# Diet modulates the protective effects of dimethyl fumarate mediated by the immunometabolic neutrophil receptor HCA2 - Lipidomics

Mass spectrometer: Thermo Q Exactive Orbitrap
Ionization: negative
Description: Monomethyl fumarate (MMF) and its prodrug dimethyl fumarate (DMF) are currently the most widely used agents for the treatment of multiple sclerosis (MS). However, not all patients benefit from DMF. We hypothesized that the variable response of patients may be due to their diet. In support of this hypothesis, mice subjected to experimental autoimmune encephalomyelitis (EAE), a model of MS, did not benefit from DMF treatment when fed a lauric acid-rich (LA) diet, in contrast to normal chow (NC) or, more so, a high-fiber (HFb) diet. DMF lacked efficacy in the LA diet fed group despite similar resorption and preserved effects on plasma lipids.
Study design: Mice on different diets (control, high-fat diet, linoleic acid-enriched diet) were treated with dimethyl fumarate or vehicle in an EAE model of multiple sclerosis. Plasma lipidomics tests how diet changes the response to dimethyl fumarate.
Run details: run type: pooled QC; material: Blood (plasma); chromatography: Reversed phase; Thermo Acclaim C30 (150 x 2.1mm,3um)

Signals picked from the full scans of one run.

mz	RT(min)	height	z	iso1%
1882.1281	12.94	7.9e4	-	-
1783.2055	12.94	7.7e4	-	-
812.5820	12.94	6.6e4	-	-
1798.1648	12.94	6.5e4	-	-
2175.0649	12.94	5.8e4	1	98
984.5573	12.94	5.0e4	-	-
361.1633	13.00	3.7e5	1	15
890.5678	13.00	3.4e5	1	38
1960.1505	13.00	3.2e5	1	97
849.5965	13.00	3.0e5	1	51
958.5560	13.00	2.5e5	1	55
1050.5859	13.00	2.4e5	1	52
876.6346	13.00	2.4e5	1	50
1026.5438	13.00	2.0e5	1	58
2611.7608	13.00	1.9e5	1	126
768.5569	13.00	1.9e5	-	-
2475.7916	13.00	1.8e5	1	202
2543.7791	13.00	1.8e5	1	148
2028.1382	13.00	1.5e5	1	131
1118.5743	13.00	1.5e5	-	-
1053.5597	13.00	1.4e5	1	53
1746.1584	13.00	1.2e5	1	79
840.5733	13.00	1.1e5	-	-
1030.5554	13.00	1.1e5	1	51
962.5691	13.00	1.1e5	1	53
2096.1220	13.00	1.0e5	1	189
894.6212	13.00	1.0e5	1	49
1319.4785	13.00	1.0e5	1	77
1678.1713	13.00	1.0e5	1	109
2747.7352	13.00	9.5e4	1	120
1884.1356	13.00	9.2e4	-	-
1095.5342	13.00	9.1e4	-	-
1328.4299	13.00	8.6e4	1	72
1647.2345	13.00	8.6e4	-	-
1264.5066	13.00	8.5e4	1	82
2165.1126	13.00	8.4e4	-	-
1267.5805	13.00	8.1e4	1	67
1909.1529	13.00	8.0e4	1	79
1199.5926	13.00	7.9e4	1	77
1486.9002	13.00	7.1e4	-	-
